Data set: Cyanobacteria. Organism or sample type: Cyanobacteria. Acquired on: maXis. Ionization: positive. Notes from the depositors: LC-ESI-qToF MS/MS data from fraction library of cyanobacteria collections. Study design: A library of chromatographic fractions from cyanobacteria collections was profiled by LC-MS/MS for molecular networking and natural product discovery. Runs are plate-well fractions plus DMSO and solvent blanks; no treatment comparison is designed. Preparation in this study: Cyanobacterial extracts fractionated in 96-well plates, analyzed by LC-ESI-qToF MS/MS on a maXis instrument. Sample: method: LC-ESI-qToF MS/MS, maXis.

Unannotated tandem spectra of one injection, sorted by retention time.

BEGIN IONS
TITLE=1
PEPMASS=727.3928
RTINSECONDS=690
430.915 999
226.956 873
687.438 862
686.435 725
711.478 673
287.200 620
723.385 568
690.970 557
217.111 536
264.924 536
507.133 536
642.292 526
724.407 515
322.921 505
417.196 505
471.094 505
573.766 505
710.231 505
317.952 494
412.195 484
137.126 473
341.199 473
538.296 473
547.211 473
603.391 473
725.634 473
319.049 463
385.239 463
END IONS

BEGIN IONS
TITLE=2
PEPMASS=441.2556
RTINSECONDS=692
371.166 999
438.496 909
439.507 500
438.246 492
267.147 440
388.123 425
324.912 410
223.942 380
299.086 373
377.231 365
135.007 358
373.203 358
318.090 350
402.256 343
306.893 320
187.145 306
373.166 306
236.921 298
275.118 298
401.259 298
439.145 298
439.328 298
311.850 283
417.264 283
105.068 268
171.007 268
389.174 268
350.270 261
END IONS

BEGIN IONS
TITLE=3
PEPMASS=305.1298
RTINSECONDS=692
303.104 999
160.986 808
281.028 808
285.234 793
212.236 764
205.983 705
257.194 691
109.100 646
236.906 573
END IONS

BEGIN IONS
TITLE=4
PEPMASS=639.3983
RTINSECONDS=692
637.479 999
639.404 872
621.448 468
569.413 184
606.461 176
311.291 172
637.536 164
343.262 162
283.259 158
637.362 158
539.364 154
479.349 150
226.950 148
351.230 146
605.445 144
607.449 142
352.232 139
637.420 139
108.085 135
432.918 133
368.341 131
622.466 129
470.334 127
551.403 123
503.378 121
569.308 121
517.499 117
469.322 115
END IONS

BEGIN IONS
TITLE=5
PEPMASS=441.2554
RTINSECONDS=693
438.501 999
439.504 669
371.164 584
438.243 504
439.249 424
316.689 268
315.152 263
242.286 250
399.252 237
183.106 219
156.132 214
158.150 214
130.158 210
341.190 210
373.156 210
253.290 205
401.956 205
127.112 201
226.942 201
309.195 201
275.115 187
374.137 187
220.935 183
424.453 183
163.071 178
236.899 178
316.112 178
439.286 178
END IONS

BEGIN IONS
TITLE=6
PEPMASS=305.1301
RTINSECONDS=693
303.138 999
212.244 702
263.009 564
288.925 542
156.892 511
167.000 478
196.086 457
135.002 436
238.937 425
217.107 415
107.964 372
184.879 372
303.101 319
END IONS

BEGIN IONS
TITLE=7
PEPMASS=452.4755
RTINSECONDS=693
415.270 999
150.029 984
450.363 765
182.893 702
189.017 702
386.153 702
217.113 687
141.125 655
250.879 624
413.265 624
324.227 609
385.195 609
187.041 593
242.281 593
375.185 593
140.144 578
194.973 578
214.248 578
216.923 578
259.942 562
336.119 562
314.847 546
315.165 546
338.333 546
409.170 546
188.040 531
449.361 531
END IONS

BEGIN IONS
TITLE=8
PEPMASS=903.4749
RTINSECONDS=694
890.559 999
226.950 619
494.563 244
495.588 226
858.528 214
456.318 191
469.326 183
892.581 183
560.373 181
524.413 177
575.254 177
158.959 171
485.344 167
891.565 163
399.212 155
430.913 145
516.387 145
675.446 140
187.110 134
698.931 134
492.258 132
676.450 132
855.576 130
901.701 130
270.983 126
778.558 126
900.551 122
519.231 118
END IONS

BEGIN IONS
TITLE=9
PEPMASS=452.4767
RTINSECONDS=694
187.035 999
413.261 761
381.291 709
188.039 458
127.035 406
371.162 406
320.276 361
268.025 354
450.961 335
249.249 322
288.962 309
353.143 309
385.140 309
449.251 309
313.207 296
343.126 296
357.182 296
381.152 296
450.412 296
247.120 284
348.224 284
329.103 277
414.282 277
181.121 271
315.152 271
207.023 264
233.074 264
319.258 264
END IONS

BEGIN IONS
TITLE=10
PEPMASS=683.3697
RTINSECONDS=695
158.965 999
221.978 981
206.080 946
358.210 946
547.163 929
183.135 911
130.161 894
226.961 894
261.189 876
557.320 876
660.957 859
679.464 841
122.098 806
156.989 806
342.865 806
640.433 806
660.456 806
669.503 806
681.740 806
221.925 789
243.945 771
320.237 771
342.029 771
367.226 771
379.912 771
613.334 771
647.482 771
680.454 771
END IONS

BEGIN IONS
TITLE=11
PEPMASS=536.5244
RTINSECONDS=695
268.302 999
533.568 586
284.293 571
533.455 533
533.357 518
497.281 511
476.398 473
256.266 443
428.747 421
519.396 406
532.888 398
534.463 398
166.088 391
282.323 383
442.302 368
381.163 346
467.353 346
391.296 338
532.200 338
140.087 330
150.127 323
332.150 323
333.159 323
439.202 323
453.212 323
470.397 323
473.267 315
476.428 315
END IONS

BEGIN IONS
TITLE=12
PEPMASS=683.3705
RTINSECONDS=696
226.952 999
158.971 812
681.463 812
161.866 799
180.177 786
312.145 746
454.306 733
644.461 733
271.155 706
491.285 693
235.145 679
269.232 679
313.211 679
343.315 679
396.351 666
235.084 653
319.223 653
614.887 653
680.595 653
220.936 626
359.032 626
403.143 626
444.490 626
400.988 612
642.427 612
598.407 599
324.998 586
434.283 586
END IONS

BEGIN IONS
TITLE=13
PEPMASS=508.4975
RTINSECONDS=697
256.266 999
284.295 648
441.305 582
505.545 576
506.549 538
326.374 401
469.324 373
371.158 346
232.987 313
410.428 307
439.143 302
186.186 285
381.200 285
300.965 280
471.111 275
226.953 269
172.112 258
384.993 258
424.901 258
470.330 252
506.383 252
123.119 247
429.309 247
460.315 247
118.849 242
437.187 242
431.324 236
439.249 230
END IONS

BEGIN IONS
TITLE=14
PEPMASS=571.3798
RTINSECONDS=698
293.137 999
569.315 476
569.441 318
294.138 304
530.528 221
531.543 202
568.298 196
185.112 158
437.226 158
569.600 155
136.117 152
135.113 149
270.184 141
130.161 138
254.134 138
472.313 138
315.187 133
530.238 133
259.078 130
298.021 130
481.901 130
227.215 122
247.203 122
392.861 122
504.084 122
256.193 119
441.289 119
347.242 116
END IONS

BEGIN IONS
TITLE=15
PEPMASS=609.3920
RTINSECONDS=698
299.164 999
258.158 290
300.165 229
455.321 141
606.387 128
219.100 117
355.189 104
283.264 102
341.213 97
217.119 91
576.890 87
301.178 84
185.134 81
226.953 81
373.169 81
607.391 81
336.919 77
573.349 74
576.381 74
227.134 73
232.140 71
339.202 71
410.359 71
513.370 71
199.121 70
243.171 68
607.097 68
333.204 67
END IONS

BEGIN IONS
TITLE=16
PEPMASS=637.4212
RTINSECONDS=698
226.950 999
158.963 633
430.910 595
569.310 538
283.266 461
362.924 414
635.524 357
635.423 338
498.902 314
430.945 300
505.788 281
520.573 281
239.144 266
233.081 257
130.163 252
336.214 252
243.950 247
277.176 247
272.182 238
524.412 238
311.295 228
488.098 228
121.098 224
275.132 219
294.934 219
343.279 214
371.161 214
535.355 214
END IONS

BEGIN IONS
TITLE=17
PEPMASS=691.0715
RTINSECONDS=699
689.524 999
621.417 664
288.923 540
217.112 525
688.455 525
525.287 445
606.449 437
486.865 423
216.927 416
519.367 408
218.129 401
320.985 394
300.064 386
401.931 386
267.999 372
647.476 372
309.276 364
226.954 357
338.952 357
354.904 357
223.056 350
448.307 350
623.456 350
657.943 350
687.179 350
151.131 343
281.045 343
670.488 343
END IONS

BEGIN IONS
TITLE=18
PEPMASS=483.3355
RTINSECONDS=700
205.083 999
481.262 685
441.294 534
442.309 274
206.088 130
481.508 119
314.082 106
481.554 106
111.117 101
130.156 92
414.273 90
480.549 88
227.146 87
235.102 85
257.133 85
264.929 85
333.221 85
281.949 81
107.963 79
261.121 79
243.951 76
309.163 72
143.077 70
442.235 69
463.269 69
480.223 69
332.952 67
346.874 67
END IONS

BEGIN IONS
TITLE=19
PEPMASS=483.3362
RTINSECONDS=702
205.084 999
206.087 193
481.262 183
441.296 87
480.548 52
442.298 40
END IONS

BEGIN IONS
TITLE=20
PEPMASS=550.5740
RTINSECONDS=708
508.544 999
254.282 918
548.597 778
226.953 771
509.547 742
142.938 712
268.303 639
481.260 521
296.336 470
306.204 404
469.881 389
547.532 389
245.959 382
274.179 382
548.369 375
110.037 367
299.224 360
243.938 353
130.156 345
234.121 345
413.266 345
483.212 345
319.127 338
548.326 338
482.289 323
518.355 323
338.206 316
473.121 316
END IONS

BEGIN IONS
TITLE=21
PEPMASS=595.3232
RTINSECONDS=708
226.948 999
553.448 721
362.921 616
555.450 578
593.511 556
95.053 541
526.289 518
579.428 481
122.107 443
482.552 428
184.893 405
469.367 398
175.083 391
216.923 391
335.219 383
425.889 383
519.542 383
500.453 376
149.093 353
270.980 353
593.328 345
121.080 331
492.545 331
558.551 331
564.370 323
97.099 315
174.139 315
247.134 315
END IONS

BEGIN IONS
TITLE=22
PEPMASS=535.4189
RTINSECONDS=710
532.358 999
533.365 851
284.293 598
366.137 536
533.571 435
265.959 424
158.963 381
226.951 365
532.860 365
471.788 330
144.084 292
533.448 272
466.806 256
533.266 256
368.127 249
531.386 249
254.156 245
529.867 245
533.857 245
327.940 241
256.258 233
125.103 222
249.159 222
519.307 222
341.412 210
532.305 210
531.793 206
136.112 202
END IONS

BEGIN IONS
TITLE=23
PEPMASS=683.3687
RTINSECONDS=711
226.951 999
164.920 848
283.275 802
150.125 697
135.111 685
613.363 685
651.412 674
311.297 639
517.418 639
225.091 569
325.203 569
477.365 569
305.133 558
320.270 558
402.241 558
255.210 546
428.275 546
477.904 546
481.246 546
668.872 546
254.264 535
265.955 523
445.171 523
679.433 523
247.125 511
399.237 511
479.881 511
614.366 511
END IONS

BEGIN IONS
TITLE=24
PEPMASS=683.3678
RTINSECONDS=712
226.950 999
681.594 592
171.012 566
150.124 548
681.457 548
650.386 539
243.941 530
663.457 504
130.174 486
463.921 486
681.411 486
619.524 477
147.066 468
97.101 460
164.924 460
483.942 433
539.621 433
577.365 424
254.149 416
255.970 416
389.260 416
259.132 407
300.078 407
680.604 407
90.977 398
135.115 398
166.083 398
158.963 389
END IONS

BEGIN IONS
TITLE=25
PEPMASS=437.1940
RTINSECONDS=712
434.288 999
435.291 317
300.968 261
371.162 225
181.127 208
435.253 208
393.093 182
367.199 172
435.218 162
329.960 159
302.967 155
394.223 155
141.173 152
242.931 152
232.977 142
375.231 136
203.134 132
244.936 132
358.142 129
373.168 129
434.350 129
165.087 126
434.188 126
127.116 122
146.935 122
434.996 122
184.885 119
398.160 119
END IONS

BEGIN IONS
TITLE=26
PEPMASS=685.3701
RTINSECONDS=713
683.433 999
158.963 389
226.948 216
164.922 196
150.132 187
651.386 147
682.371 143
682.408 136
235.133 133
670.097 127
209.039 122
219.115 122
413.894 122
107.970 120
144.936 120
224.130 120
349.173 120
343.127 117
261.151 115
683.565 115
223.074 113
331.229 113
640.450 113
485.379 110
108.078 108
151.130 108
409.255 108
145.103 106
END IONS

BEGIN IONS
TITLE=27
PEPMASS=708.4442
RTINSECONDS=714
495.266 999
663.452 738
551.329 694
496.270 406
664.448 273
705.498 257
607.391 221
552.331 188
608.396 162
440.210 161
439.204 143
643.427 125
665.454 112
662.480 96
694.725 93
507.145 91
704.455 91
179.180 89
312.216 89
220.945 88
258.082 88
433.239 88
191.158 86
302.230 86
254.286 84
131.087 83
137.096 83
189.144 81
END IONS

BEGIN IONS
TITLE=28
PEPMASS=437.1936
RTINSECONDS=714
434.289 999
435.291 863
371.163 734
372.168 507
435.223 492
431.245 424
283.174 416
391.104 371
390.369 363
123.084 356
375.258 348
322.921 341
368.964 333
298.970 318
367.189 303
373.165 303
129.984 295
209.074 295
299.011 295
399.221 287
269.863 280
434.761 280
437.189 280
185.887 272
243.944 272
374.264 219
320.865 197
END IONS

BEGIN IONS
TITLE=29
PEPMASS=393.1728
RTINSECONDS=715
226.955 999
391.258 569
373.884 487
149.022 422
391.191 422
338.151 414
349.198 398
391.360 398
354.991 382
325.056 373
167.028 365
378.725 365
391.321 341
391.162 325
379.213 317
390.727 317
354.118 309
147.119 300
245.142 300
133.982 292
251.022 292
197.138 284
END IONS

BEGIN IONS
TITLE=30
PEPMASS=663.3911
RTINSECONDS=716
495.266 999
607.392 486
439.203 452
383.142 263
551.325 200
608.391 192
552.334 191
440.205 181
496.273 174
226.958 172
661.481 155
609.409 138
362.933 124
525.301 113
430.913 108
593.369 103
308.126 89
327.081 86
337.142 84
371.170 84
251.126 83
207.999 81
297.235 81
413.255 81
120.984 78
384.146 78
251.050 75
289.738 73
END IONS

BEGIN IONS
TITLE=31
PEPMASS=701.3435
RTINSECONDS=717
226.954 999
430.914 871
698.982 350
362.929 325
698.510 280
699.529 264
498.912 258
401.934 230
697.447 191
699.599 183
158.964 175
685.437 175
289.143 166
699.398 166
698.620 161
122.097 158
289.224 153
478.852 150
155.075 144
163.170 144
245.111 142
431.911 136
363.128 130
496.274 130
464.951 128
391.388 125
617.408 125
120.984 122
END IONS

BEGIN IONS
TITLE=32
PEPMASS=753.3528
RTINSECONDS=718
685.437 999
686.438 438
94.065 144
687.446 110
751.517 98
288.925 85
447.911 69
684.422 69
362.920 66
750.546 62
142.940 60
294.938 60
293.113 58
371.165 57
554.879 57
751.570 57
683.417 55
685.565 52
164.922 52
243.948 49
334.263 49
580.280 47
329.181 46
683.989 45
173.112 44
421.321 44
548.732 43
108.078 42
END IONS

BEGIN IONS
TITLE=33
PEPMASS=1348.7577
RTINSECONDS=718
685.436 999
686.438 446
687.440 147
151.991 48
664.455 47
1046.927 41
293.184 40
655.718 40
END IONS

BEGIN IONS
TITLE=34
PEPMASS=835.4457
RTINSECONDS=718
173.078 999
226.953 309
430.921 125
685.440 82
702.868 82
686.438 77
176.142 76
566.891 75
174.082 74
362.920 62
169.124 56
288.775 55
634.870 53
151.070 52
138.135 51
175.123 51
181.117 48
504.278 48
160.097 47
336.949 47
633.584 47
771.521 47
599.100 47
831.478 47
833.602 46
771.483 44
390.854 43
443.306 42
END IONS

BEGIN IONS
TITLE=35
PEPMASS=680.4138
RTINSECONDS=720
663.454 999
495.267 671
496.270 329
551.331 269
664.458 243
439.200 176
383.142 120
440.208 105
607.389 96
552.326 95
665.466 79
678.480 75
608.397 59
498.281 57
678.386 45
497.268 44
END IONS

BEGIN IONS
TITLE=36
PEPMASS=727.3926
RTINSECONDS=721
685.437 999
686.439 410
687.442 101
END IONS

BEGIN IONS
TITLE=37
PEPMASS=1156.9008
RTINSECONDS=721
494.564 999
495.567 349
226.952 119
430.911 98
496.572 94
498.908 79
685.430 54
422.914 50
509.869 49
1154.797 47
187.070 42
396.919 41
948.712 41
1152.754 41
679.381 40
880.314 40
END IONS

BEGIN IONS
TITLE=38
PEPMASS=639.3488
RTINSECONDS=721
226.946 999
261.112 861
570.401 733
283.259 723
637.385 712
571.438 680
284.257 669
569.310 659
570.307 659
432.921 627
422.374 595
315.148 542
375.205 542
572.505 542
574.424 521
409.413 510
549.350 510
363.183 500
509.590 500
287.194 489
430.915 489
618.016 489
635.466 489
150.132 478
232.980 478
243.165 478
329.249 478
311.291 468
END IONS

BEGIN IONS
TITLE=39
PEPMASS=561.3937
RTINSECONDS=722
235.130 999
559.558 447
558.559 359
319.222 302
559.517 256
236.137 174
356.906 123
150.129 112
558.452 95
516.322 91
321.247 90
561.390 90
158.967 80
516.450 75
461.203 73
424.898 71
257.967 68
282.283 68
336.225 68
387.167 68
350.941 67
319.163 65
220.932 64
288.924 63
291.191 63
264.163 60
265.967 60
327.917 60
END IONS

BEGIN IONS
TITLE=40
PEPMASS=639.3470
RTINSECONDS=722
150.123 999
283.265 907
405.235 758
430.922 758
289.156 666
569.328 654
284.270 643
261.111 620
463.141 597
384.220 586
389.303 586
125.105 563
126.863 563
367.215 563
203.114 551
260.155 551
341.205 551
134.900 540
385.223 540
569.297 540
226.954 528
312.310 528
333.185 528
311.299 517
447.903 517
522.575 517
439.269 505
478.564 505
END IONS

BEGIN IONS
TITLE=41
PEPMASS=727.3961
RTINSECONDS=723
685.433 999
686.438 527
687.437 106
END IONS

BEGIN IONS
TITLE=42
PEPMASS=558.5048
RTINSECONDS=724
235.131 999
554.870 271
263.162 225
424.900 161
231.080 158
220.937 152
319.221 152
556.453 152
281.308 122
158.961 117
355.140 117
554.842 117
299.954 110
492.869 110
275.168 108
221.155 106
311.291 106
524.853 106
555.408 106
132.989 103
173.077 103
233.117 103
366.277 103
558.505 103
471.217 101
556.581 101
139.041 99
235.169 99
END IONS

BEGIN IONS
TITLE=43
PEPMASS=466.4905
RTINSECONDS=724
464.304 999
463.305 960
464.525 630
463.780 621
349.165 582
188.102 563
243.298 553
107.971 533
319.077 533
243.935 495
265.964 495
158.978 475
187.998 466
197.971 446
150.129 436
172.109 436
117.070 427
135.129 427
159.968 427
424.264 427
401.267 417
181.094 408
419.185 408
176.032 398
387.429 398
242.285 388
127.031 378
276.172 378
END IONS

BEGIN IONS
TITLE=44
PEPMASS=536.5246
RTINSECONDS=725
534.576 999
284.295 991
533.583 878
235.133 679
265.961 587
533.369 487
226.951 375
533.453 350
318.789 325
236.137 316
534.427 296
384.710 262
194.132 246
122.099 233
254.286 233
283.291 229
276.160 225
155.004 221
534.680 221
262.926 212
482.283 212
133.088 208
158.154 208
316.925 208
400.942 204
249.147 200
347.270 200
299.301 196
END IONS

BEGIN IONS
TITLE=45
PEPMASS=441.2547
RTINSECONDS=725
372.174 999
438.498 735
371.162 666
438.237 646
439.268 637
156.079 548
189.084 509
302.889 480
288.931 460
315.167 441
422.085 431
220.937 421
439.523 421
399.398 411
393.321 402
292.262 392
439.455 392
137.122 382
200.951 382
305.923 382
409.736 382
439.334 382
308.952 362
373.120 362
383.216 353
439.211 284
401.279 264
END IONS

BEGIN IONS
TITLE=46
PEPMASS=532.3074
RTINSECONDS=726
226.952 999
529.820 918
530.527 836
254.281 723
529.421 634
463.182 609
396.904 536
259.954 479
521.865 479
395.886 471
470.310 439
256.275 431
528.995 431
462.938 422
192.948 414
362.925 414
284.822 406
471.571 398
530.312 398
347.088 390
491.398 390
507.402 390
322.868 382
529.382 382
158.969 374
195.094 374
284.295 374
309.340 374
END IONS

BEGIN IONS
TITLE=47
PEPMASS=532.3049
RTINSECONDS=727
530.528 999
257.113 724
530.323 701
521.370 648
529.355 633
529.883 587
529.414 564
226.954 542
288.923 480
240.273 465
284.291 465
530.408 450
377.194 404
235.131 397
130.158 374
256.268 374
499.975 374
503.104 374
510.873 366
243.948 358
363.941 358
448.268 358
498.312 358
489.812 351
185.140 343
251.206 343
466.249 343
498.823 343
END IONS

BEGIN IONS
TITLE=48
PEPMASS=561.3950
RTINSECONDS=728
235.130 999
558.560 245
236.135 181
559.556 162
320.236 139
559.519 127
319.225 120
194.128 116
561.397 90
288.919 82
149.092 75
226.948 63
237.132 62
515.311 60
321.237 56
559.386 52
249.148 51
292.232 44
522.565 41
558.512 41
END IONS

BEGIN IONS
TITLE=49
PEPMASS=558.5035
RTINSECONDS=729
235.130 999
319.223 171
555.437 94
194.127 93
292.243 91
149.092 81
209.121 76
226.949 74
216.922 71
352.899 67
277.219 64
320.229 64
322.311 60
150.101 58
515.349 58
142.028 57
217.109 57
381.166 54
471.761 54
217.003 51
291.263 51
183.134 50
299.185 50
301.222 50
171.060 49
372.233 49
192.810 48
288.927 47
END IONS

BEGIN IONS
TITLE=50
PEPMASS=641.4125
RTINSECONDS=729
639.413 999
609.452 454
353.213 276
641.408 203
108.083 178
539.409 165
610.460 163
383.248 159
371.231 157
340.261 155
312.307 146
233.118 136
255.230 136
283.264 130
472.357 121
371.207 117
507.123 115
638.390 115
624.470 113
172.126 107
241.131 105
372.169 105
416.353 102
567.333 102
601.621 102
573.955 98
217.118 94
287.137 92
END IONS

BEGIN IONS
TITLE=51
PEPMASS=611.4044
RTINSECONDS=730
259.131 999
260.132 435
218.129 268
609.379 159
430.913 127
261.138 125
298.245 116
219.133 115
369.237 110
283.259 109
135.004 100
178.104 89
185.078 82
371.266 82
227.201 79
584.395 79
233.119 77
259.170 77
520.585 76
283.326 74
370.243 74
107.971 73
135.079 73
159.825 73
220.107 73
226.956 70
258.156 70
283.300 70
END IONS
